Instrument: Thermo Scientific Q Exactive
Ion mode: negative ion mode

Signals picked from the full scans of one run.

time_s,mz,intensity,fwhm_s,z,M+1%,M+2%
1023,328.984,8.6e6,24,1,7,-
1023,141.082,3.2e6,2,1,5,-
1023,143.991,3.2e6,14,-,-,-
1023,151.061,2.5e6,57,-,-,-
1023,213.086,2.7e6,19,-,-,-
1024,94.981,2.3e6,9,-,-,-
1024,140.963,1.2e7,2,1,5,-
1024,179.038,7.9e6,12,1,6,-
1024,119.017,6.6e6,10,1,4,5
1025,364.961,4.1e6,59,-,-,-
1025,116.973,2.8e6,5,-,-,-
1025,141.070,1.2e7,2,1,4,-
1026,141.079,2.1e6,2,-,-,-
1028,263.013,3.1e7,60,-,-,-
1028,116.972,2.9e6,2,-,-,-
1029,410.987,1.1e7,55,-,-,-
1029,140.953,4.5e6,1,-,-,-
1029,140.964,1.4e7,5,-,-,-
1030,141.071,1.2e7,10,-,-,-
1030,141.080,4.7e6,2,-,-,-
1030,127.001,3.9e6,62,-,-,-
1031,140.964,1.5e7,2,-,-,-
1031,140.952,4.5e6,2,-,-,-
1032,116.973,2.9e6,4,-,-,-
1032,264.016,2.2e6,60,-,-,-
1033,141.068,3.9e6,2,-,-,-
1033,528.967,1.8e6,52,-,-,-
1033,345.016,2.9e7,56,1,9,-
1033,446.964,2.6e6,56,-,-,-
1034,140.952,5.0e6,2,-,-,-
1034,223.123,1.8e6,2,-,-,-
1035,553.011,3.2e6,49,-,-,-
1035,533.992,3.1e6,44,-,-,-
1035,140.964,1.6e7,4,1,5,-
1035,574.994,1.4e7,49,-,-,-
1035,492.991,9.3e6,53,-,-,-
1035,141.082,3.8e6,3,-,-,-
1035,222.915,2.6e6,12,-,-,-
1035,304.855,2.3e6,12,3,71,-
1035,428.023,2.0e6,51,-,-,-
1036,140.954,4.8e6,2,1,6,-
1037,141.070,1.7e7,12,1,5,-
1037,223.125,2.7e6,14,-,-,-
1038,140.952,4.9e6,3,-,-,-
1038,116.972,2.9e6,2,-,-,-
1038,305.192,2.4e6,14,1,7,-
1039,509.022,7.3e6,51,-,-,-
1039,627.976,1.9e6,26,-,-,-
1039,635.015,1.8e6,48,-,-,-
1039,141.082,3.5e6,3,-,-,-
1040,116.973,2.5e6,4,-,-,-
1040,141.073,3.4e6,2,-,-,-
1040,140.963,1.5e7,4,-,-,-
1040,141.080,5.2e6,2,-,-,-
1041,140.966,3.5e6,2,-,-,-
1041,668.977,1.9e6,39,1,16,-
1043,141.081,5.2e6,3,-,-,-
1045,656.997,1.2e7,45,-,-,-
1045,739.000,9.8e6,45,-,-,-
1045,697.999,3.1e6,39,-,-,-
1045,575.998,1.8e6,48,-,-,-
1046,427.019,1.5e7,53,-,-,-
1046,140.953,5.1e6,5,-,-,-
1046,141.082,4.9e6,2,-,-,-
1046,615.996,4.1e6,43,-,-,-
1047,141.080,3.9e6,5,-,-,-
1048,140.953,5.3e6,2,1,5,-
1049,140.963,1.6e7,6,-,-,-
1049,304.852,2.6e6,12,-,-,-
1049,222.913,2.9e6,13,-,-,-
1051,305.192,2.5e6,8,1,7,-
1052,141.017,1.2e9,58,1,5,-
1052,223.020,2.7e8,54,-,-,-
1052,591.025,2.4e6,49,-,-,-
1055,903.005,4.5e6,40,-,-,-
1056,140.954,5.4e6,3,-,-,-
1057,604.014,2.9e6,21,-,-,-
1057,140.963,1.7e7,6,1,5,-
1057,307.028,5.3e6,49,-,-,-
1057,686.018,3.1e6,31,-,-,-
1057,222.913,3.0e6,8,-,-,-
1057,304.853,2.7e6,8,1,6,-
1057,740.003,2.5e6,41,-,-,-
1058,225.024,3.5e6,52,-,-,-
1059,140.952,5.4e6,2,-,-,-
1059,141.070,1.7e7,5,1,5,-
1059,223.127,2.9e6,6,-,-,-
1059,305.193,2.7e6,6,1,12,-
1060,140.962,1.0e7,2,-,-,-
1060,821.003,6.8e6,42,-,-,-
1060,471.034,3.7e6,41,1,12,-
1060,658.000,2.3e6,44,-,-,-
1060,780.001,1.9e6,34,-,-,-
1061,389.031,5.0e6,46,-,-,-
1061,140.954,4.3e6,3,-,-,-
1062,140.963,1.6e7,3,-,-,-
1063,222.914,2.9e6,7,1,6,-
1063,304.854,2.8e6,7,1,9,-
1063,116.973,2.0e6,15,-,-,-
1064,140.954,5.4e6,4,-,-,-
1064,623.983,1.9e6,31,-,-,-
1064,141.081,5.2e6,8,-,-,-
1066,141.070,1.7e7,8,1,5,-
1066,223.126,3.0e6,8,1,5,-
1066,305.193,2.8e6,8,-,-,-
1066,768.021,2.3e6,21,-,-,-
1066,727.019,2.7e6,30,-,-,-
1067,140.966,2.7e6,3,-,-,-
1067,224.023,1.9e7,53,-,-,-
1067,143.021,1.1e7,57,-,-,-
1067,140.952,5.1e6,2,-,-,-
1068,469.029,1.1e8,45,1,13,-
1068,715.039,2.1e7,32,-,-,-
1068,141.082,5.1e6,2,-,-,-
1068,645.016,3.0e6,26,2,44,-
1069,551.032,6.4e7,40,-,-,-
1069,633.036,3.6e7,35,1,19,-
1069,797.042,8.6e6,30,-,-,-
1069,879.044,3.8e6,31,-,-,-
1069,553.037,2.4e6,36,-,-,-
1069,985.008,2.6e6,35,-,-,-
1070,140.952,5.2e6,2,-,-,-
1070,305.023,3.0e8,49,1,9,-
1070,552.036,9.5e6,39,-,-,-
1070,798.045,2.3e6,29,1,30,-
1070,809.022,1.8e6,20,-,-,-
1070,635.041,1.7e6,32,-,-,-
1070,387.026,2.0e8,47,1,11,-
1070,716.042,4.2e6,33,-,-,-
1071,222.914,3.0e6,10,-,-,-
1071,140.963,1.7e7,6,1,5,-
1072,813.016,2.9e6,23,-,-,-
1072,731.013,6.0e6,20,1,24,12
1072,141.081,5.1e6,5,-,-,-
1072,754.974,3.3e6,23,1,25,-
1072,836.977,2.8e6,20,-,-,-
1072,567.006,1.6e7,21,1,17,8
1072,649.010,1.0e7,21,1,19,9
1072,918.980,1.8e6,21,1,31,-
1073,664.984,4.1e6,8,-,-,-
1073,141.068,4.0e6,2,-,-,-
1073,746.986,2.7e6,8,1,27,-
1073,141.082,3.2e6,1,-,-,-
1073,485.003,2.5e7,15,1,14,-
1073,141.071,1.3e7,2,1,4,-
1073,672.971,4.2e6,9,1,21,9
1073,223.129,2.0e6,5,-,-,-
1074,403.000,4.2e7,7,1,11,6
1074,418.974,6.4e6,5,1,13,-
1074,442.993,5.6e6,6,1,14,-
1074,320.997,4.9e7,6,1,9,7
1074,500.977,5.4e6,5,1,14,14
1074,582.980,4.9e6,5,1,17,16
1074,590.968,4.3e6,7,1,17,-
1074,508.964,3.1e6,6,-,-,-
1074,524.995,2.8e6,5,1,15,-
1074,487.002,1.9e6,16,-,-,-
1074,770.948,1.9e6,4,1,20,-
1074,688.945,1.8e6,5,1,21,-
1074,140.963,1.5e7,2,1,4,-
1075,156.991,8.6e7,6,1,4,8
1075,238.994,2.2e7,6,-,-,-
1075,336.971,5.3e6,5,1,10,18
1075,606.941,1.9e6,4,-,-,-
1076,360.990,9.6e6,6,1,10,6
1076,278.987,8.1e6,6,1,8,-
1076,426.961,2.8e6,6,1,10,8
1076,376.964,2.2e6,5,1,10,12
1076,157.994,3.9e6,2,-,-,-
1076,196.983,1.8e6,5,-,-,-
1076,141.069,1.1e7,4,-,-,-
1077,227.101,8.3e6,3,1,8,-
1077,262.955,3.2e6,3,-,-,-
1077,309.105,2.0e6,4,1,11,-
1077,141.082,1.9e6,2,-,-,-
1077,179.038,8.1e6,2,1,6,4
1077,119.017,6.7e6,2,1,3,3
1077,143.991,2.0e6,2,-,-,-
1077,145.098,1.4e7,2,1,6,-
1077,96.970,1.3e7,4,-,-,-
1077,140.965,8.4e6,2,-,-,-
1077,246.981,6.4e6,4,1,5,-
1077,94.981,2.8e6,2,-,-,-
1077,344.958,2.6e6,4,-,-,-
1077,154.062,2.1e6,2,-,-,-
1077,173.104,2.0e6,2,-,-,-
1078,78.959,1.9e6,4,-,-,-
